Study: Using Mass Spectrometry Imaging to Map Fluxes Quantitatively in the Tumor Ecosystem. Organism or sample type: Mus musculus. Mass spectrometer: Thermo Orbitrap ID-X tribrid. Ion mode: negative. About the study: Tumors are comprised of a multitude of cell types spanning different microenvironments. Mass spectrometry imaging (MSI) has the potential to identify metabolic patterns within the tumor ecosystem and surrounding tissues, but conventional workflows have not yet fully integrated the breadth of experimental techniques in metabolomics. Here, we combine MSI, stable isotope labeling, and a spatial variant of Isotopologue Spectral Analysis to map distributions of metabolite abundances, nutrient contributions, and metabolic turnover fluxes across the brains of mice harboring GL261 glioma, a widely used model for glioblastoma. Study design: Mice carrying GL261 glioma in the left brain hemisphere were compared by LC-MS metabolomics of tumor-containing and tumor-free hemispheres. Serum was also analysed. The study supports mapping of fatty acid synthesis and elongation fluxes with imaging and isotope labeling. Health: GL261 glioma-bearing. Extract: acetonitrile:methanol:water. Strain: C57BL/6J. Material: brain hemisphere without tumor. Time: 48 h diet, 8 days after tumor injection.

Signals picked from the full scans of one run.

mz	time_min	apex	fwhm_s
223.134	0.88	1.5e4	8
217.108	0.88	1.4e4	17
189.092	0.88	1.4e4	5
226.181	0.88	1.1e4	10
251.166	0.88	1.0e4	7
174.122	0.88	9.6e3	12
199.007	0.88	6.6e3	8
181.087	0.88	5.9e3	7
169.087	0.91	2.5e4	12
228.161	0.91	2.4e4	7
83.025	0.91	2.1e4	10
196.025	0.91	2.1e4	7
193.087	0.91	1.7e4	8
121.029	0.91	1.6e4	17
241.108	0.91	1.5e4	10
159.066	0.91	1.3e4	10
209.118	0.91	1.3e4	10
115.076	0.91	1.2e4	12
249.171	0.91	9.1e3	8
199.061	0.91	8.3e3	14
167.071	0.91	8.1e3	10
154.087	0.91	7.8e3	10
99.082	0.91	7.8e3	12
165.092	0.91	7.8e3	8
219.103	0.91	6.6e3	7
113.097	0.91	5.5e3	7
188.100	0.94	2.6e4	8
93.001	0.94	2.0e4	13
313.119	0.94	9.9e3	10
129.056	0.94	9.6e3	12
87.009	0.94	8.5e3	8
219.124	0.94	6.0e3	10
98.025	0.94	5.4e3	16
179.071	0.94	4.6e3	10
169.051	0.94	4.5e3	12
199.098	0.97	2.5e4	17
767.544	0.97	1.6e4	8
143.070	0.97	1.3e4	8
75.962	0.97	1.2e4	17
241.087	0.97	1.2e4	10
130.931	0.97	1.1e4	24
201.077	0.97	1.1e4	12
628.325	0.97	9.0e3	8
270.813	0.97	7.8e3	15
210.077	0.97	7.3e3	8
130.087	0.97	6.6e3	12
464.315	0.97	6.2e3	10
68.996	0.97	6.0e3	7
132.929	0.97	5.1e3	14
99.045	0.97	5.0e3	12
121.066	0.97	3.6e3	7
478.294	0.99	2.3e4	12
93.035	0.99	2.3e4	8
885.551	0.99	2.2e4	7
452.279	0.99	2.2e4	9
128.035	0.99	1.7e4	27
481.750	0.99	1.7e4	14
604.325	0.99	1.5e4	10
161.082	0.99	1.4e4	7
867.560	0.99	1.3e4	8
139.076	0.99	1.2e4	5
73.029	0.99	1.1e4	14
471.262	0.99	9.3e3	9
123.081	0.99	9.0e3	7
77.970	0.99	8.1e3	14
113.061	0.99	7.3e3	7
133.066	0.99	4.1e3	10
235.119	0.99	4.0e3	9
777.560	0.99	3.0e3	14
171.012	1.02	2.5e4	7
135.045	1.02	1.4e4	9
183.066	1.02	1.2e4	10
540.331	1.02	1.1e4	12
136.040	1.02	1.1e4	9
187.093	1.02	1.0e4	7
409.236	1.02	8.9e3	7
138.020	1.02	7.4e3	7
165.056	1.02	7.3e3	14
134.047	1.02	7.3e3	11
772.431	1.02	7.1e3	10
457.247	1.02	7.0e3	10
123.902	1.02	5.2e3	12
167.035	1.02	4.2e3	10
147.065	1.02	3.9e3	7
109.041	1.02	2.5e3	7
203.092	1.05	2.2e4	14
213.077	1.05	1.7e4	7
227.093	1.05	1.6e4	9
171.066	1.05	1.6e4	9
187.061	1.05	9.4e3	7
189.077	1.05	8.4e3	12
231.087	1.05	5.9e3	12
154.999	1.05	5.8e3	9
245.103	1.05	4.6e3	9
146.025	1.05	3.5e3	12
243.087	1.05	2.6e3	14
114.936	1.08	2.0e4	7
173.045	1.08	1.6e4	7
131.035	1.08	1.5e4	7
99.009	1.08	1.4e4	5
145.051	1.08	1.4e4	7
125.024	1.08	1.3e4	7
155.035	1.08	1.1e4	10
88.040	1.08	1.1e4	17
116.934	1.08	1.0e4	7
129.019	1.08	9.8e3	9
139.004	1.08	9.4e3	14
188.093	1.08	9.3e3	5
113.024	1.08	8.9e3	5
75.962	1.08	8.1e3	7
186.085	1.08	7.8e3	12
185.045	1.08	6.9e3	5
127.040	1.08	6.8e3	14
97.030	1.08	6.8e3	5
161.045	1.08	6.5e3	7
111.009	1.08	6.3e3	7
174.956	1.08	6.0e3	7
217.072	1.08	5.8e3	7
229.072	1.08	4.6e3	7
203.056	1.08	4.6e3	9
117.019	1.08	4.1e3	7
215.056	1.08	3.5e3	9
142.051	1.08	3.3e3	12
125.900	1.11	1.8e4	7
175.061	1.11	1.1e4	9
156.946	1.11	1.1e4	7
125.899	1.11	1.0e4	11
96.970	1.11	8.4e3	13
154.947	1.11	7.9e3	5
105.936	1.11	7.4e3	7
127.897	1.11	6.0e3	7
172.958	1.14	1.7e4	7
169.098	1.14	1.0e4	11
91.029	1.14	9.3e3	7
186.046	1.14	8.1e3	6
140.986	1.14	5.7e3	19
187.072	1.14	4.4e3	6
121.041	1.14	4.3e3	16
170.997	1.14	4.1e3	13
130.087	1.14	3.8e3	26
132.868	1.14	3.2e3	9
168.050	1.14	2.3e3	11
114.020	1.14	2.3e3	20
245.043	1.14	2.2e3	7
242.104	1.14	1.9e3	6
850.557	1.14	1.9e3	9
95.980	1.17	2.1e4	14
804.577	1.17	1.1e4	31
270.976	1.17	6.1e3	19
100.986	1.17	3.7e3	42
167.058	1.17	3.0e3	26
144.975	1.17	2.6e3	19
288.986	1.17	2.6e3	9
806.584	1.17	2.1e3	23
818.590	1.17	2.1e3	7
173.957	1.17	1.8e3	19
779.565	1.17	1.8e3	17
723.517	1.17	1.7e3	47
837.541	1.17	1.7e3	23
92.727	1.17	1.6e3	21
154.947	1.20	2.2e4	17
235.954	1.20	1.0e4	19
157.049	1.20	8.4e3	8
885.553	1.20	7.1e3	32
866.554	1.20	6.2e3	24
843.560	1.20	4.5e3	36
871.593	1.20	3.5e3	40
178.051	1.20	3.3e3	51
773.534	1.20	3.1e3	40
194.903	1.20	2.8e3	24
208.935	1.20	2.6e3	9
232.925	1.20	2.4e3	19
283.259	1.20	1.8e3	26
155.947	1.20	1.8e3	30
838.562	1.20	1.6e3	38
98.949	1.20	1.3e3	6
108.996	1.23	2.1e4	6
726.543	1.23	2.0e3	13
89.941	1.23	1.5e3	8
132.030	1.23	1.4e3	13
790.539	1.27	2.5e4	41
766.540	1.27	2.0e4	24
747.515	1.27	6.7e3	21
764.520	1.27	3.6e3	38
826.556	1.27	2.9e3	19
857.521	1.27	2.5e3	13
894.584	1.27	2.5e3	15
810.532	1.27	1.6e3	15
115.003	1.30	7.1e3	6
846.580	1.30	2.6e3	25
869.578	1.30	1.6e3	21
883.538	1.30	1.4e3	32
192.911	1.30	1.4e3	38
77.970	1.33	5.8e3	11
71.014	1.33	5.0e3	8
78.967	1.33	4.3e3	17
130.023	1.33	1.6e3	15
95.980	1.36	2.1e4	13
790.542	1.36	1.8e4	13
822.581	1.36	6.2e3	9
79.030	1.36	5.0e3	13
722.514	1.36	3.8e3	30
195.906	1.36	3.8e3	40
805.583	1.36	3.3e3	13
751.549	1.36	3.2e3	34
818.558	1.36	2.4e3	30
186.973	1.36	1.7e3	17
83.014	1.36	1.6e3	28
717.526	1.36	1.4e3	9
834.530	1.39	2.6e4	27
774.545	1.39	1.0e4	28
842.557	1.39	9.3e3	24
747.519	1.39	5.8e3	28
272.884	1.39	4.5e3	38
867.562	1.39	2.6e3	32
742.541	1.39	2.1e3	15
109.996	1.39	1.7e3	25
726.547	1.39	1.6e3	36
85.030	1.42	1.0e4	19
109.041	1.42	4.7e3	9
83.025	1.42	3.8e3	13
74.025	1.42	2.1e3	21
258.001	1.42	2.0e3	9
117.929	1.45	6.0e3	30
99.020	1.45	3.4e3	30
847.594	1.45	1.5e3	28
79.030	1.49	1.1e4	25
100.933	1.49	4.9e3	11
167.071	1.49	1.9e3	13
146.025	1.49	1.6e3	15
71.014	1.52	1.3e4	15
134.047	1.52	6.1e3	23
211.061	1.52	5.0e3	15
130.944	1.52	4.5e3	11
134.895	1.52	4.3e3	26
86.025	1.52	2.0e3	13
129.092	1.52	1.9e3	25
77.970	1.55	7.8e3	13
92.022	1.55	6.6e3	11
98.025	1.55	5.4e3	45
114.934	1.55	5.4e3	8
133.087	1.55	3.0e3	13
93.009	1.55	2.9e3	15
416.761	1.55	2.5e3	17
796.565	1.55	2.4e3	36
122.044	1.55	1.5e3	23
118.041	1.55	1.4e3	15
130.944	1.58	1.1e4	8
791.546	1.58	7.6e3	19
101.061	1.58	6.2e3	26
791.595	1.58	5.1e3	30
83.025	1.58	4.9e3	9
138.020	1.58	3.2e3	23
148.040	1.58	2.9e3	23
789.579	1.58	2.8e3	40
68.996	1.58	2.7e3	15
131.944	1.58	1.8e3	8
115.921	1.58	1.7e3	9
82.030	1.58	1.5e3	38
742.534	1.58	1.3e3	17
95.980	1.61	2.6e4	13
75.962	1.61	1.4e4	47
100.934	1.61	1.3e4	8
842.555	1.61	9.9e3	21
198.954	1.61	9.3e3	21
746.516	1.61	9.1e3	21
848.605	1.61	8.6e3	28
276.932	1.61	7.8e3	19
112.984	1.61	7.4e3	15
870.588	1.61	6.5e3	40
866.558	1.61	5.4e3	32
118.927	1.61	5.3e3	8
115.076	1.61	3.8e3	21
87.004	1.61	3.7e3	23
95.025	1.61	3.4e3	27
162.982	1.61	3.3e3	19
789.575	1.61	3.1e3	13
197.958	1.61	2.4e3	26
568.268	1.61	2.2e3	17
154.087	1.61	2.1e3	28
857.512	1.61	1.8e3	21
132.970	1.61	1.7e3	9
97.041	1.61	1.6e3	49
700.529	1.61	1.4e3	19
182.989	1.61	1.4e3	21
664.568	1.61	1.4e3	17
277.931	1.61	1.3e3	15
159.066	1.64	1.1e4	8
834.533	1.67	1.8e4	11
790.543	1.67	1.4e4	11
133.992	1.67	7.7e3	10
842.560	1.67	5.9e3	10
848.594	1.67	4.1e3	11
265.148	1.67	2.4e3	24
93.001	1.71	2.0e4	17
766.541	1.71	1.5e4	19
114.934	1.71	1.3e4	17
524.279	1.71	1.0e4	19
311.169	1.71	8.8e3	39
100.926	1.71	5.2e3	21
584.355	1.71	5.2e3	15
270.813	1.71	5.0e3	32
599.319	1.71	4.8e3	17
772.531	1.71	4.5e3	19
792.545	1.71	4.3e3	11
836.540	1.71	4.1e3	8
885.544	1.71	3.9e3	10
792.595	1.71	3.8e3	17
80.965	1.71	3.5e3	26
68.996	1.71	3.5e3	13
763.513	1.71	3.5e3	10
849.609	1.71	3.5e3	10
866.549	1.71	3.4e3	10
93.009	1.71	3.3e3	13
722.516	1.71	2.6e3	11
464.315	1.71	2.6e3	13
248.080	1.71	2.5e3	23
149.047	1.71	2.4e3	30
568.269	1.71	2.0e3	13
169.017	1.71	2.0e3	8
619.291	1.71	1.9e3	10
117.019	1.71	1.9e3	13
165.019	1.71	1.9e3	40
571.288	1.71	1.9e3	11
84.009	1.71	1.8e3	24
96.009	1.71	1.8e3	40
90.010	1.71	1.7e3	23
85.004	1.71	1.7e3	11
790.578	1.71	1.5e3	36
752.552	1.71	1.5e3	23
78.919	1.71	1.5e3	10
649.554	1.71	1.5e3	17
107.934	1.71	1.4e3	15
93.973	1.71	1.4e3	41
159.066	1.74	2.1e4	9
480.311	1.74	2.1e4	13
154.947	1.74	9.0e3	17
500.278	1.74	8.5e3	8
118.927	1.74	7.8e3	13
478.294	1.74	7.4e3	8
584.359	1.74	6.9e3	17
145.014	1.74	6.6e3	13
288.779	1.74	5.6e3	11
663.567	1.74	3.0e3	17
97.931	1.74	2.8e3	15
436.284	1.74	2.6e3	13
96.970	1.74	2.4e3	26
290.776	1.74	2.2e3	11
138.987	1.74	2.1e3	15
462.299	1.74	2.0e3	13
275.935	1.74	1.9e3	19
540.331	1.74	1.4e3	11
150.056	1.74	1.3e3	32
597.304	1.74	1.3e3	13
147.066	1.77	8.0e3	10
582.341	1.77	6.5e3	17
599.323	1.77	3.4e3	15
225.161	1.77	3.2e3	11
190.054	1.77	2.9e3	11
110.976	1.77	1.9e3	8
604.327	1.77	1.9e3	15
452.279	1.80	1.2e4	11
114.936	1.80	7.6e3	17
123.902	1.80	7.4e3	19
762.512	1.80	5.1e3	9
116.934	1.80	3.8e3	13
125.900	1.80	2.6e3	21
162.982	1.80	2.3e3	9
80.917	1.80	1.9e3	19
88.004	1.80	1.8e3	17
122.033	1.83	1.5e4	6
87.045	1.83	8.0e3	6
143.035	1.83	7.6e3	6
99.008	1.83	7.6e3	7
137.035	1.83	6.3e3	11
103.004	1.83	6.2e3	7
133.087	1.83	4.8e3	6
111.008	1.83	4.2e3	6
79.957	1.83	3.7e3	7
125.024	1.83	2.7e3	8
138.020	1.83	2.6e3	11
185.045	1.83	2.3e3	9
162.020	1.83	2.2e3	6
117.056	1.86	1.7e4	7
164.002	1.86	1.6e4	7
159.030	1.86	1.6e4	7
129.056	1.86	1.4e4	7
141.019	1.86	1.3e4	5
139.004	1.86	1.2e4	6
82.954	1.86	1.1e4	6
113.024	1.86	1.1e4	7
173.494	1.86	9.8e3	7
133.051	1.86	9.5e3	5
127.004	1.86	9.4e3	6
125.036	1.86	9.2e3	7
173.082	1.86	8.9e3	7
173.045	1.86	8.7e3	7
113.036	1.86	8.4e3	7
175.025	1.86	7.6e3	7
161.082	1.86	6.4e3	7
